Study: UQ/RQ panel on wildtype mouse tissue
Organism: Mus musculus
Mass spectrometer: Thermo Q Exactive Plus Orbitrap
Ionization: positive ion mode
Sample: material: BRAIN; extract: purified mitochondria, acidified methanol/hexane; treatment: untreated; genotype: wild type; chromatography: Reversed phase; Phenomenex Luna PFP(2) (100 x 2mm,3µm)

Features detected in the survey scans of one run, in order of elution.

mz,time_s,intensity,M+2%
814.655,566,2.5e4,-
661.508,566,2.3e4,-
601.445,566,2.7e4,-
645.488,566,2.6e4,-
686.541,566,2.8e4,-
750.522,566,2.2e4,-
790.592,566,2.2e4,-
788.896,566,3.0e4,-
704.516,566,2.9e4,-
921.728,566,3.7e4,-
893.704,566,3.3e4,-
880.620,566,3.2e4,-
897.733,566,3.0e4,-
896.726,566,2.9e4,-
791.549,566,2.8e4,-
789.625,567,2.5e4,-
611.617,568,3.4e4,-
610.630,568,7.0e4,-
919.717,568,2.8e4,-
645.494,568,2.2e4,-
601.450,569,3.2e4,-
645.481,569,2.3e4,-
832.627,569,2.3e4,-
615.585,570,8.3e4,-
610.614,570,6.5e4,-
920.703,570,3.0e4,-
794.605,570,2.6e4,-
682.487,570,2.5e4,-
863.628,570,2.6e4,-
919.723,571,2.5e4,-
922.734,571,2.3e4,-
631.639,571,4.4e4,-
604.611,571,3.7e4,-
879.617,571,3.6e4,-
686.542,571,2.7e4,-
878.823,571,2.7e4,-
863.624,571,2.4e4,-
790.590,571,2.2e4,-
611.631,572,3.2e4,-
764.522,572,2.4e4,-
832.616,572,2.2e4,-
611.617,572,3.4e4,-
789.629,572,2.3e4,-
686.540,573,2.5e4,-
818.458,574,2.4e4,-
601.455,575,2.4e4,-
610.614,575,7.2e4,-
601.447,575,2.7e4,-
686.531,575,2.6e4,-
832.620,575,2.3e4,-
615.585,576,8.6e4,-
611.618,576,3.3e4,-
631.624,577,3.4e4,-
638.642,577,3.3e4,-
638.617,577,3.7e4,-
934.885,577,2.6e4,-
790.590,577,2.4e4,-
774.586,577,2.4e4,-
686.402,577,4.2e4,-
906.853,577,3.9e4,29
631.639,577,3.7e4,-
774.445,577,3.2e4,-
641.591,577,2.3e4,-
713.445,577,2.3e4,-
878.825,577,2.3e4,-
614.485,578,3.3e4,-
746.565,578,2.3e4,-
869.710,579,2.5e4,-
601.456,579,2.4e4,-
614.486,579,3.1e4,-
686.394,580,4.8e4,-
863.628,580,2.7e4,-
645.478,580,2.4e4,-
878.822,581,2.4e4,-
809.587,581,2.5e4,-
639.892,581,2.3e4,-
604.345,582,5.7e4,-
648.371,582,5.5e4,-
606.367,582,5.2e4,-
692.395,582,4.9e4,-
601.443,582,4.7e4,-
854.588,582,3.5e4,-
639.402,582,3.3e4,-
661.908,582,2.2e4,-
615.584,582,1.1e5,-
610.629,582,7.5e4,-
784.482,582,5.7e4,-
645.471,582,5.4e4,-
667.486,582,5.3e4,-
650.392,582,4.1e4,-
694.419,582,3.8e4,-
704.518,582,3.5e4,-
683.424,582,3.5e4,-
623.958,582,3.3e4,-
736.421,582,3.1e4,-
703.514,582,2.7e4,-
625.934,582,2.7e4,-
659.488,582,2.4e4,-
771.490,582,2.4e4,-
657.368,582,1.0e5,-
701.392,582,6.8e4,-
629.315,582,5.2e4,-
741.472,582,4.8e4,-
745.416,582,4.3e4,-
922.726,582,4.1e4,-
673.339,582,3.4e4,-
750.524,582,3.1e4,-
920.714,582,3.1e4,-
923.763,582,2.7e4,-
727.448,582,2.7e4,-
669.959,582,2.5e4,-
832.587,582,1.1e5,-
857.585,582,8.3e4,-
828.520,582,6.3e4,-
689.499,582,5.8e4,-
872.549,582,5.0e4,-
686.403,582,4.5e4,-
757.569,582,4.4e4,-
643.398,582,4.3e4,-
730.428,582,3.8e4,-
711.508,582,3.8e4,-
733.530,582,3.6e4,-
702.405,582,2.8e4,-
624.375,582,2.6e4,-
780.568,582,4.9e4,-
916.562,582,4.1e4,-
665.920,582,3.0e4,-
643.907,582,2.8e4,-
669.427,582,2.7e4,-
797.511,582,2.6e4,-
802.486,582,2.4e4,-
603.428,582,2.3e4,-
837.646,582,8.0e4,-
621.400,582,4.7e4,-
878.501,582,4.4e4,-
731.460,582,3.4e4,-
700.547,582,2.2e4,-
863.504,582,1.0e5,51
903.492,582,4.5e4,-
772.529,582,4.0e4,-
830.559,582,3.6e4,-
839.641,582,3.6e4,-
638.667,582,3.2e4,-
975.541,582,3.0e4,-
731.580,582,2.7e4,-
753.495,582,2.6e4,-
687.936,582,2.4e4,-
636.397,582,2.3e4,-
898.466,583,9.0e4,-
770.589,583,6.6e4,-
933.446,583,5.9e4,-
910.506,583,4.3e4,-
732.555,583,4.1e4,-
696.651,583,3.6e4,-
825.472,583,3.0e4,-
848.631,583,3.0e4,-
977.775,583,2.6e4,-
781.583,583,2.6e4,-
805.580,583,2.3e4,-
913.524,583,9.1e4,-
898.739,583,7.1e4,-
776.559,583,6.9e4,39
738.507,583,6.2e4,-
928.498,583,5.7e4,-
933.463,583,5.2e4,96
893.486,583,4.9e4,-
619.312,583,4.6e4,-
699.536,583,4.1e4,-
952.790,583,3.8e4,-
858.754,583,3.4e4,-
907.498,583,3.3e4,-
986.424,583,3.2e4,-
912.744,583,3.2e4,-
958.509,583,2.8e4,-
816.030,583,2.2e4,-
888.518,583,7.7e4,-
774.606,583,7.0e4,-
924.747,583,5.1e4,-
875.493,583,5.1e4,-
824.626,583,5.1e4,-
707.367,583,2.9e4,-
864.651,583,2.8e4,-
850.661,583,2.6e4,-
679.690,583,2.6e4,-
634.764,583,2.4e4,-
649.435,583,2.4e4,-
852.643,583,2.3e4,-
824.459,583,3.3e4,-
839.507,583,2.8e4,-
633.769,583,2.7e4,-
638.655,583,2.5e4,-
860.629,583,2.5e4,-
798.530,583,2.3e4,-
631.779,583,5.5e4,-
632.776,583,5.2e4,-
877.490,583,4.2e4,-
663.338,583,4.1e4,-
971.385,583,3.9e4,-
621.752,583,3.7e4,-
647.687,583,3.4e4,-
624.737,583,2.7e4,-
829.048,583,2.5e4,-
611.722,583,2.4e4,-
856.997,583,2.4e4,-
866.992,583,2.3e4,-
918.006,583,2.3e4,-
817.026,583,2.3e4,-
773.555,583,2.3e4,-
626.735,583,2.2e4,-
970.347,583,6.5e4,-
622.746,583,4.3e4,-
623.739,583,3.5e4,-
950.543,583,3.3e4,-
630.779,583,3.1e4,-
612.714,583,2.9e4,-
823.625,583,2.6e4,-
997.414,583,2.3e4,-
899.466,583,5.5e4,-
976.769,583,4.4e4,-
873.508,583,4.2e4,-
957.513,583,3.8e4,-
930.488,583,3.5e4,-
818.058,583,3.4e4,-
781.569,583,3.3e4,-
893.017,583,3.1e4,-
737.584,583,2.9e4,-
953.476,583,2.9e4,-
697.659,583,2.8e4,-
840.061,583,2.8e4,-
888.002,583,2.7e4,-
974.426,583,2.4e4,-
680.698,583,2.3e4,-
938.540,584,8.9e4,-
907.473,584,5.9e4,-
861.461,584,5.7e4,-
882.991,584,2.7e4,-
829.498,584,2.7e4,-
964.538,584,2.5e4,-
669.642,584,2.5e4,-
690.729,584,2.2e4,-
864.491,584,5.5e4,-
921.519,584,5.4e4,-
775.595,584,3.3e4,-
987.405,584,3.1e4,-
889.011,584,2.6e4,-
914.038,584,2.3e4,-
618.489,584,2.3e4,-
927.757,584,1.1e5,-
948.567,584,7.9e4,-
823.435,584,7.7e4,-
970.377,584,5.1e4,-
855.463,584,4.6e4,-
870.003,584,4.2e4,-
918.480,584,4.1e4,-
817.594,584,3.8e4,-
872.731,584,3.1e4,-
874.500,584,3.1e4,-
842.993,584,2.7e4,-
877.013,584,2.7e4,-
996.416,584,2.3e4,-
823.451,584,7.0e4,-
730.575,584,5.9e4,-
902.485,584,4.9e4,-
800.634,584,4.2e4,-
904.587,584,3.7e4,-
962.542,584,3.0e4,-
805.455,584,2.9e4,-
909.517,584,7.6e4,-
905.462,584,6.1e4,-
899.478,584,5.6e4,-
844.475,584,3.9e4,-
864.003,584,3.4e4,94
856.971,584,3.4e4,-
883.985,584,3.3e4,-
980.369,584,3.2e4,-
805.030,584,2.8e4,-
645.469,584,2.4e4,-
799.685,584,2.3e4,-
749.626,584,2.3e4,-
847.457,584,9.5e4,-
907.450,584,7.0e4,-
845.446,584,6.2e4,-
936.533,584,6.2e4,-
919.467,584,6.0e4,-
931.468,584,5.2e4,-
879.991,584,4.6e4,-
824.618,584,4.5e4,-
880.990,584,4.5e4,-
752.531,584,4.5e4,-
869.992,584,3.9e4,-
806.449,584,3.9e4,-
893.985,584,3.6e4,-
882.974,584,3.4e4,-
895.996,584,3.4e4,-
858.974,584,3.3e4,-
871.996,584,2.9e4,-
844.957,584,2.8e4,-
771.600,584,2.5e4,-
900.008,584,2.4e4,-
850.994,584,2.3e4,-
981.410,584,2.3e4,-
859.419,585,1.0e5,-
883.466,585,9.0e4,87
882.496,585,8.7e4,-
858.430,585,6.5e4,-
867.447,585,6.4e4,-
903.494,585,6.3e4,-
849.484,585,4.6e4,-
868.994,585,4.4e4,-
950.757,585,4.1e4,-
930.458,585,4.1e4,-
777.544,585,3.8e4,-
918.982,585,3.5e4,-
857.965,585,3.3e4,-
881.973,585,3.3e4,-
907.998,585,3.1e4,-
884.771,585,2.7e4,-
804.033,585,2.6e4,-
846.452,585,8.9e4,-
875.488,585,5.8e4,-
900.460,585,3.9e4,-
899.748,585,3.4e4,-
951.541,585,3.0e4,-
819.066,585,2.9e4,-
892.010,585,2.6e4,-
847.000,585,2.6e4,-
718.566,585,2.2e4,-
855.473,585,6.0e4,-
872.486,585,5.3e4,-
817.565,585,4.5e4,-
843.583,585,4.2e4,-
875.749,585,4.2e4,-
982.478,585,2.8e4,-
612.603,585,2.8e4,-
871.459,585,8.8e4,-
860.456,585,5.3e4,-
851.471,585,5.3e4,-
918.454,585,4.2e4,-
869.005,585,4.1e4,-
879.006,585,2.9e4,-
855.004,585,2.7e4,-
831.560,585,2.3e4,-
892.455,585,1.1e5,-
848.461,585,8.4e4,-
948.532,585,5.8e4,-
603.204,585,5.0e4,-
877.484,585,4.4e4,-
901.544,585,3.8e4,-
737.582,585,3.8e4,-
858.732,585,3.6e4,-
829.482,585,3.5e4,-
956.494,585,3.1e4,-
879.493,585,9.2e4,-
817.715,585,9.1e4,-
886.496,585,5.7e4,-
745.583,585,5.6e4,-
853.468,585,5.5e4,-
856.586,585,5.0e4,-
872.724,585,4.0e4,-
604.205,585,3.6e4,-
827.467,585,3.5e4,-
871.002,585,2.4e4,-
774.612,585,7.7e4,-
802.488,585,2.7e4,-
853.010,585,2.5e4,-
772.601,586,4.4e4,-
890.005,586,2.9e4,-
867.992,586,2.5e4,-
825.618,586,2.4e4,-
602.202,586,4.5e4,-
601.528,586,4.3e4,-
752.543,586,4.0e4,-
783.572,586,8.0e4,-
907.438,586,5.5e4,-
824.634,586,4.5e4,-
624.357,586,3.5e4,-
899.731,586,3.3e4,-
976.774,586,3.2e4,-
951.512,586,3.1e4,-
886.730,586,2.9e4,-
819.051,586,2.4e4,-
685.206,586,2.4e4,-
955.476,586,2.4e4,-
770.597,586,6.5e4,-
903.496,586,5.1e4,-
877.509,586,4.9e4,-
872.450,586,4.7e4,-
737.587,586,4.2e4,-
932.460,586,3.9e4,-
732.558,586,3.7e4,-
916.445,586,5.6e4,-
800.646,586,4.1e4,-
924.503,586,3.6e4,-
775.619,586,3.3e4,-
734.673,586,3.1e4,-
855.451,586,3.1e4,-
718.578,586,2.9e4,-
884.746,586,2.8e4,-
927.522,586,9.5e4,-
890.607,586,7.2e4,-
